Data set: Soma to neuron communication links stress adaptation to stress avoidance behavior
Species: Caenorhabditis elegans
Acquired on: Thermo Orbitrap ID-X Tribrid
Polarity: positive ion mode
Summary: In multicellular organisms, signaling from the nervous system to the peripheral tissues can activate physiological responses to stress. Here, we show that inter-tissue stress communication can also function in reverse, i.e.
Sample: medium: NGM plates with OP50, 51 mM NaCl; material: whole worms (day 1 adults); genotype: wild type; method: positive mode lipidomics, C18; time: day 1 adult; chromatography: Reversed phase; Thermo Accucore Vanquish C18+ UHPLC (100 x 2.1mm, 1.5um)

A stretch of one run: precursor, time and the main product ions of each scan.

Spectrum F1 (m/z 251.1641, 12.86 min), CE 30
[63.4395:947]
[66.3680:999]
[101.0728:921]
[134.1097:803]
[225.5571:904]

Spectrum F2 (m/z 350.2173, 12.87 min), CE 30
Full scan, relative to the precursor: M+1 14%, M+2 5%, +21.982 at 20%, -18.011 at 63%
[56.2440:844]
[82.8145:999]
[162.1703:886]
[187.9189:868]
[232.4386:823]

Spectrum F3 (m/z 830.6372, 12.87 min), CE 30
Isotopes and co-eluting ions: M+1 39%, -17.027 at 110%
[176.8998:56]
[184.0729:999]
[199.0014:61]
[254.1024:63]
[320.0667:54]
[325.8170:71]
[385.2111:64]
[739.0579:76]

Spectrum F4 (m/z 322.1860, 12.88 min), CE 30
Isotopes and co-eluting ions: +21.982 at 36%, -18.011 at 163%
[56.2257:835]
[72.6546:684]
[99.0443:999]
[151.7373:697]
[188.8497:734]
[288.1777:823]

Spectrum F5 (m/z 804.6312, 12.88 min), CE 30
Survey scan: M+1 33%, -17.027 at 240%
[184.0730:999]
[273.2226:167]
[476.3808:164]
[592.6370:185]

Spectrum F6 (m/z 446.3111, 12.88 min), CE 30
[88.1119:999]
[111.0435:423]
[115.9661:456]
[409.2174:462]
[428.0417:554]

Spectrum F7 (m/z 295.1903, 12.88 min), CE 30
[58.8597:999]
[126.5549:779]
[139.0752:875]

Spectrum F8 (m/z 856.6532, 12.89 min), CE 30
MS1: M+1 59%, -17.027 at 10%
[184.0732:999]
[798.6051:76]

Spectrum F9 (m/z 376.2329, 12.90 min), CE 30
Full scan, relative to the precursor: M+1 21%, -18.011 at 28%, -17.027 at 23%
[55.8499:491]
[57.1437:473]
[70.3879:470]
[88.1118:999]
[121.1000:461]
[129.6101:479]
[130.5255:494]
[153.4097:475]
[309.7617:498]

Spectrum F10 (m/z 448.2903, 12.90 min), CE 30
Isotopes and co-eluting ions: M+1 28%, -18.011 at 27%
[50.3170:271]
[88.1119:999]
[185.3020:271]
[294.2084:284]

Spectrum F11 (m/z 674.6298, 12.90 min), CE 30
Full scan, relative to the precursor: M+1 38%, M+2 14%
[77.5747:927]
[223.6866:973]
[225.5881:999]

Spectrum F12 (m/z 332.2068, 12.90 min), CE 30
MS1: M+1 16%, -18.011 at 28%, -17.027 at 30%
[96.7239:676]
[127.5808:757]
[133.8648:999]
[137.0453:708]
[169.0868:755]
[196.3228:689]

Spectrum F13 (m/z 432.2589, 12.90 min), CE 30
[68.0227:396]
[88.1119:999]
[180.2158:369]
[224.9418:437]
[225.1713:407]

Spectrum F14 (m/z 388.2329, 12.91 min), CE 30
[60.7266:362]
[88.1121:999]
[106.2812:273]
[116.6145:267]
[326.6957:288]
[332.0705:305]

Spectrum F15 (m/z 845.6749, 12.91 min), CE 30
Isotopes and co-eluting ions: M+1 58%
[146.9818:320]
[179.2010:249]
[184.0727:411]
[350.7686:273]
[589.5209:999]
[662.5212:439]
[779.7243:304]
[811.4869:272]

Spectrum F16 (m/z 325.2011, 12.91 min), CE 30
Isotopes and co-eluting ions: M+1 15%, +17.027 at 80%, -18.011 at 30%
[65.4862:999]
[248.7989:954]

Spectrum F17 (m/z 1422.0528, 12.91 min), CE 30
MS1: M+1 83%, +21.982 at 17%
[190.2312:65]
[193.2163:58]
[242.1023:59]
[551.5027:930]
[552.5064:661]
[589.5195:999]
[590.5236:790]
[739.6312:67]
[1081.3459:63]

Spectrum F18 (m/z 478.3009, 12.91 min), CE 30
[60.0808:271]
[88.1120:999]
[234.8060:233]
[301.7383:254]

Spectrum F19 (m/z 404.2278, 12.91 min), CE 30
[59.0603:526]
[88.1119:999]
[97.0635:470]
[99.0435:535]
[172.9993:536]
[257.9971:540]
[327.8845:533]

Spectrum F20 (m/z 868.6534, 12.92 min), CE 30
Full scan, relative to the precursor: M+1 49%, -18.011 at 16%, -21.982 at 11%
[184.0730:999]
[810.5964:44]

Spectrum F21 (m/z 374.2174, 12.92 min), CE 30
[51.0454:612]
[80.0748:576]
[88.1119:999]
[163.0549:652]
[169.1186:736]
[201.9075:579]

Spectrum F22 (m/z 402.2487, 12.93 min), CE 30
[50.6014:407]
[51.8839:398]
[88.1119:999]
[97.8235:460]
[124.6025:482]
[249.5802:441]
[296.5924:483]

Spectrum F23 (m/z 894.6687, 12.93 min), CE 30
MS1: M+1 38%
[100.7649:186]
[141.1685:207]
[184.0732:999]
[274.9864:209]

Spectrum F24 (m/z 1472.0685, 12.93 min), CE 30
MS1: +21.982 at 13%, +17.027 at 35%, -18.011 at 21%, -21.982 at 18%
[165.8105:91]
[199.0361:93]
[455.7625:105]
[509.0443:88]
[589.5187:903]
[590.5224:130]
[601.5188:999]
[639.5344:121]
[639.6731:90]
[842.1230:105]

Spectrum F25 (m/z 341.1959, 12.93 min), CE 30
[184.3399:999]
[325.1283:991]

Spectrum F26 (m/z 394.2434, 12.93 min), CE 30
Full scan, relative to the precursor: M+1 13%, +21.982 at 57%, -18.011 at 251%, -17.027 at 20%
[58.4330:902]
[82.6209:938]
[100.5999:999]
[156.2003:918]
[202.2973:958]
[251.4506:979]
[351.8144:974]
[364.1518:927]

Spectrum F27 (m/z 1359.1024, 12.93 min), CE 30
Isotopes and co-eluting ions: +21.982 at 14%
[174.8611:299]
[409.1544:331]
[589.5237:999]

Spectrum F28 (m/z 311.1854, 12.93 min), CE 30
[58.9886:999]
[68.6037:800]
[171.5390:846]
[197.5796:830]
[206.7765:883]
[238.4771:796]

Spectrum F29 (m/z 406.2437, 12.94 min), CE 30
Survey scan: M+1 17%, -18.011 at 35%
[91.0357:876]
[126.7685:974]
[177.0053:971]
[209.6692:999]
[271.4706:964]

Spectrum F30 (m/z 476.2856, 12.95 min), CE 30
[59.0602:979]
[75.9366:851]
[86.0778:929]
[363.0432:934]
[464.8716:999]

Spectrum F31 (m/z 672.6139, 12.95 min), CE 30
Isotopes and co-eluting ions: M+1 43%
[89.0595:999]
[133.0860:953]
[177.1125:764]
[248.1934:731]
[321.8026:804]
[608.1305:683]

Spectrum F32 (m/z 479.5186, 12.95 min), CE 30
[59.0603:999]
[88.1117:573]
[114.0206:399]
[156.8809:488]
[309.3721:426]

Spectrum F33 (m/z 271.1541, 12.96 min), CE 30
[61.0578:794]
[66.6248:914]
[67.2973:999]
[83.7537:804]
[94.6098:941]
[133.9181:840]
[182.8241:821]

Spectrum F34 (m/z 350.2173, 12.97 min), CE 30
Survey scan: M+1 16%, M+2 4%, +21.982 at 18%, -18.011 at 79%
[59.8602:748]
[68.6572:999]
[76.1056:748]
[97.8399:755]
[123.0798:705]
[124.8330:704]
[317.4224:781]

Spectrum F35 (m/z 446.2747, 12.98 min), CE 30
[69.0575:362]
[88.1121:999]
[127.0210:349]
[183.1024:428]
[411.2167:403]
[428.3286:384]

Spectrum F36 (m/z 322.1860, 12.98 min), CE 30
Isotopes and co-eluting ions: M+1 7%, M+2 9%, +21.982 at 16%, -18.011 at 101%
[56.3454:899]
[98.2119:999]
[119.3313:909]
[206.4140:906]

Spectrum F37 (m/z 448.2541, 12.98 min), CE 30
[55.8913:258]
[60.0252:272]
[88.1119:999]
[99.0447:257]
[189.9316:310]
[311.9995:317]

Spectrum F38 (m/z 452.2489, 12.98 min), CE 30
[133.0855:999]
[228.2214:758]
[239.1489:999]
[402.9728:658]

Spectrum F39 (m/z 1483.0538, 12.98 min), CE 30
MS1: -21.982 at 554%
[184.0738:455]
[327.2876:255]
[347.0677:184]
[391.1206:204]
[589.5190:999]
[590.5330:205]
[592.5527:138]
[613.5214:773]

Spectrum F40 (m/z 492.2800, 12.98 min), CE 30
[73.0214:403]
[77.9191:380]
[88.1116:507]
[102.1273:999]
[162.0638:389]
[233.0629:360]

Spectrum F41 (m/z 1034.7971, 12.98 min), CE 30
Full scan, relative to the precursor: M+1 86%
[120.0535:136]
[149.1334:114]
[202.1068:148]
[368.3530:678]
[385.2710:358]
[1034.8054:999]

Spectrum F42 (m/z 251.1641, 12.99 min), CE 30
[51.2814:892]
[51.6017:835]
[75.8166:999]
[79.5314:949]
[88.9870:857]
[99.1706:949]
[131.9125:942]
[172.5553:893]
[181.3722:832]

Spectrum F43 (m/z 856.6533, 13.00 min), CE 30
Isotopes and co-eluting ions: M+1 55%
[184.0730:999]
[798.5971:73]

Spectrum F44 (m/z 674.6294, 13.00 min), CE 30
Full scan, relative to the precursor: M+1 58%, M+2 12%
[97.9201:714]
[125.9860:720]
[221.0036:999]
[304.7833:781]
[347.3102:702]

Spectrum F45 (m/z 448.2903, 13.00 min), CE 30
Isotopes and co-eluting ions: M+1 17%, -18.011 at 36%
[52.2852:241]
[55.9515:242]
[85.8520:274]
[88.1120:999]
[127.9782:229]
[234.3631:281]

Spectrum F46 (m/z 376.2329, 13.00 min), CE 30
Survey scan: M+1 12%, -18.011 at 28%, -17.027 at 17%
[73.7211:761]
[88.1121:999]
[111.2537:889]
[116.7935:763]
[138.5343:725]
[140.4662:734]

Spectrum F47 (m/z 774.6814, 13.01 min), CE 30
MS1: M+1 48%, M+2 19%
[86.0963:48]
[131.0714:46]
[184.0731:999]
[185.0763:220]
[186.0785:95]

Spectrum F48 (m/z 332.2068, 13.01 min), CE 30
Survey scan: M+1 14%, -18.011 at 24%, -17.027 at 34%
[88.5161:988]
[94.7711:950]
[158.5537:999]

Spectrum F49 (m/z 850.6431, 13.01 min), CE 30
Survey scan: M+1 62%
[91.4951:61]
[114.0820:58]
[184.0732:999]
[553.7117:55]

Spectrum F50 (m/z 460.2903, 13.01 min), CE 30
[88.9422:516]
[159.0649:999]
[265.8381:492]
[344.3372:552]
[383.3218:732]

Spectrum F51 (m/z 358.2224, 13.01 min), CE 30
[88.1120:888]
[94.9589:803]
[130.8440:999]
[246.0066:769]

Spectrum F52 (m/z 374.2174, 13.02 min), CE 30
[57.9031:495]
[88.1120:999]
[283.9648:581]
[299.6912:602]
[329.9084:565]

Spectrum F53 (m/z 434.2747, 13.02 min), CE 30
[88.1121:999]
[101.9096:463]
[130.0946:508]
[318.7600:601]
[400.6726:493]

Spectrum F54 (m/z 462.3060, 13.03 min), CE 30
[59.0488:660]
[69.0688:748]
[102.1271:999]
[146.8611:599]
[233.2078:595]
[456.2662:736]

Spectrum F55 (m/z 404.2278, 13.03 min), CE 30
[66.2991:757]
[72.7718:834]
[76.1132:689]
[78.4162:655]
[88.0132:677]
[88.1122:999]
[95.8219:695]
[243.4316:792]

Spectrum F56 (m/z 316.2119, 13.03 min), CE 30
[88.1120:592]
[184.0876:551]
[216.1207:592]
[316.2137:999]

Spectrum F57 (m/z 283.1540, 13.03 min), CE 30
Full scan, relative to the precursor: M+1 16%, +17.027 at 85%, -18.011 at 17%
[50.5468:839]
[66.7296:999]
[71.9635:738]
[261.9699:927]

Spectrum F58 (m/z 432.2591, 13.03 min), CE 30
[51.6462:398]
[60.3197:386]
[66.1928:453]
[86.4922:417]
[88.1121:999]
[160.0839:400]
[195.7703:424]
[304.4351:461]

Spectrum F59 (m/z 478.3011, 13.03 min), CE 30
[88.1120:999]
[329.1581:281]
[384.8729:318]
[456.3496:332]

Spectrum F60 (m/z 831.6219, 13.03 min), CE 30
[102.0551:832]
[146.9820:823]
[184.0745:999]
[394.3713:292]
[649.5168:789]
[727.0889:322]
[773.5217:371]
[783.7181:324]
